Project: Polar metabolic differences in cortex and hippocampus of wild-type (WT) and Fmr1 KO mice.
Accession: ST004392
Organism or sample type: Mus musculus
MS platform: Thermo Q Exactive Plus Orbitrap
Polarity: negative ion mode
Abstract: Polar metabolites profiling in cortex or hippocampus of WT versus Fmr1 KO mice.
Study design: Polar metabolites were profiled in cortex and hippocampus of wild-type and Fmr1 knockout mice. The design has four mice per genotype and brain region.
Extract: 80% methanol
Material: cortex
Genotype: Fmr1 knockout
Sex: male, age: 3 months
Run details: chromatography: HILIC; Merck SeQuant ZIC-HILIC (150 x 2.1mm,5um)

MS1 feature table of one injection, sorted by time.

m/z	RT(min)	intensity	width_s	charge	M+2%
696.275	1.98	9.4e4	10	1	-
651.279	1.98	4.7e4	14	1	-
642.550	1.98	3.3e4	4	-	-
78.705	2.00	3.4e5	7	-	-
682.259	2.00	2.8e5	9	1	9
635.542	2.00	1.6e5	6	-	-
347.633	2.00	1.4e5	7	2	-
254.698	2.00	1.1e5	7	-	-
370.232	2.00	1.0e5	13	-	-
202.054	2.00	7.5e4	7	-	-
371.244	2.00	5.9e4	10	-	-
73.028	2.00	5.6e4	12	-	-
616.253	2.00	6.2e4	17	1	-
636.043	2.00	5.4e4	9	-	-
277.156	2.00	4.7e4	9	-	-
334.133	2.00	4.5e4	7	-	-
524.244	2.00	4.4e4	9	-	-
642.801	2.00	4.4e4	4	-	-
595.253	2.00	4.4e4	13	-	-
429.272	2.00	4.1e4	7	-	-
598.345	2.00	4.0e4	13	-	-
91.029	2.02	3.8e5	13	-	-
131.035	2.02	3.5e5	4	-	-
120.055	2.02	3.4e5	12	-	-
157.051	2.02	3.2e5	4	-	-
121.051	2.02	3.1e5	4	-	-
171.067	2.02	3.0e5	4	-	-
105.045	2.02	3.0e5	6	-	-
134.035	2.02	2.9e5	6	-	-
148.051	2.02	2.8e5	4	-	-
130.040	2.02	2.7e5	4	-	-
118.040	2.02	2.5e5	7	-	-
163.062	2.02	2.4e5	6	-	-
159.067	2.02	2.2e5	4	-	-
133.051	2.02	2.1e5	4	-	-
136.050	2.02	2.1e5	4	-	-
92.024	2.02	2.0e5	4	-	-
150.066	2.02	1.9e5	12	-	-
186.078	2.02	1.9e5	6	-	-
162.066	2.02	1.9e5	4	-	-
635.285	2.02	1.8e5	20	2	-
122.035	2.02	1.8e5	4	-	-
175.062	2.02	1.5e5	4	-	-
842.731	2.02	1.5e5	6	3	-
146.071	2.02	1.4e5	10	-	-
144.056	2.02	1.3e5	4	-	-
172.062	2.02	1.3e5	4	-	-
124.050	2.02	1.3e5	12	-	-
198.078	2.02	1.3e5	4	-	-
133.040	2.02	1.2e5	4	-	-
177.077	2.02	1.2e5	4	-	-
110.035	2.02	1.0e5	4	-	-
210.078	2.02	9.1e4	6	-	-
138.066	2.02	8.6e4	10	-	-
213.089	2.02	7.9e4	4	-	-
225.089	2.02	6.6e4	4	-	-
378.241	2.02	5.8e4	12	-	-
225.113	2.02	5.2e4	7	-	-
237.089	2.02	5.1e4	3	-	-
281.139	2.02	4.7e4	12	-	-
343.213	2.02	4.5e4	6	-	-
242.104	2.02	3.8e4	4	-	-
225.007	2.02	3.3e4	7	-	-
346.106	2.02	3.3e4	12	-	-
624.284	2.03	1.2e5	5	-	-
301.121	2.03	6.7e4	8	-	-
567.604	2.03	6.3e4	5	3	-
243.171	2.03	4.5e4	6	-	-
572.219	2.03	3.5e4	9	-	-
314.208	2.03	3.4e4	7	-	-
708.749	2.04	3.6e5	7	3	-
727.037	2.04	3.6e5	6	3	-
708.633	2.04	3.4e5	6	-	-
79.819	2.04	3.0e5	4	-	-
171.102	2.04	2.5e5	23	-	-
667.274	2.04	2.1e5	11	1	28
708.966	2.04	1.9e5	6	-	-
713.020	2.04	1.8e5	6	3	-
531.009	2.04	1.7e5	4	2	-
624.535	2.04	1.5e5	4	-	-
177.089	2.04	1.5e5	6	-	-
531.260	2.04	1.4e5	5	-	-
390.171	2.04	1.3e5	6	-	-
228.160	2.04	1.3e5	5	-	-
79.856	2.04	1.2e5	6	-	-
735.709	2.04	1.2e5	7	3	-
321.095	2.04	1.1e5	6	-	-
79.781	2.04	1.1e5	6	-	-
623.194	2.04	1.1e5	6	1	-
358.198	2.04	9.4e4	6	-	-
818.714	2.04	8.4e4	6	3	-
159.102	2.04	6.9e4	35	-	-
607.530	2.04	6.8e4	4	-	-
521.733	2.04	6.6e4	4	-	-
433.877	2.04	6.0e4	7	3	-
385.223	2.04	5.8e4	9	-	-
239.104	2.04	5.1e4	7	-	-
332.099	2.04	5.0e4	4	-	-
329.197	2.04	4.3e4	4	-	-
271.191	2.04	4.1e4	6	-	-
